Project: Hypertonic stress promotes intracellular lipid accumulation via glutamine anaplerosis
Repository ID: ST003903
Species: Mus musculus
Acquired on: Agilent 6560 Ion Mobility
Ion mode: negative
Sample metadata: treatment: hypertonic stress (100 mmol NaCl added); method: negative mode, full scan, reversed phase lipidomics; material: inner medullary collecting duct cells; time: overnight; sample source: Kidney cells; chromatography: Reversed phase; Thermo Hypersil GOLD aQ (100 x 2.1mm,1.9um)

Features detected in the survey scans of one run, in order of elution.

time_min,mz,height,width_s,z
16.67,889.8530,1.1e4,22,-
16.67,1173.0751,8.8e3,22,-
16.69,581.0185,1.5e4,60,-
16.69,897.0560,1.2e4,498,-
16.69,1067.0698,9.5e3,391,-
16.69,1016.8038,9.3e3,4,-
16.69,232.9974,8.9e3,8,-
16.70,1008.7995,2.0e4,10,1
16.70,276.9966,1.8e4,127,-
16.70,661.0353,1.6e4,447,-
16.70,365.0116,1.6e4,435,-
16.70,525.0242,1.5e4,450,-
16.70,981.0628,1.1e4,443,-
16.72,192.9909,1.5e4,155,-
16.72,619.6392,1.4e4,25,-
16.72,809.0477,1.3e4,452,-
16.72,869.0532,1.3e4,453,-
16.72,273.0151,1.3e4,9,-
16.72,855.0518,1.3e4,453,-
16.72,266.9878,1.2e4,34,-
16.72,260.9972,1.0e4,22,-
16.72,199.0000,9.1e3,6,-
16.72,1185.0789,8.5e3,11,-
16.72,1183.0778,7.9e3,7,-
16.72,1207.0817,7.9e3,19,-
16.74,230.9877,1.9e4,130,-
16.74,343.0048,1.5e4,255,-
16.74,264.9968,1.3e4,6,-
16.74,207.0050,9.2e3,11,-
16.75,543.0267,1.5e4,448,-
16.75,411.0132,1.5e4,370,-
16.75,669.0361,1.4e4,451,-
16.75,272.9966,1.3e4,9,-
16.77,511.0235,1.5e4,450,-
16.77,329.1604,1.0e4,18,-
16.77,238.9954,8.6e3,7,-
16.77,178.9947,8.4e3,7,-
16.77,1217.0812,7.8e3,8,-
16.79,463.0169,1.6e4,449,-
16.79,1344.9096,1.5e4,39,-
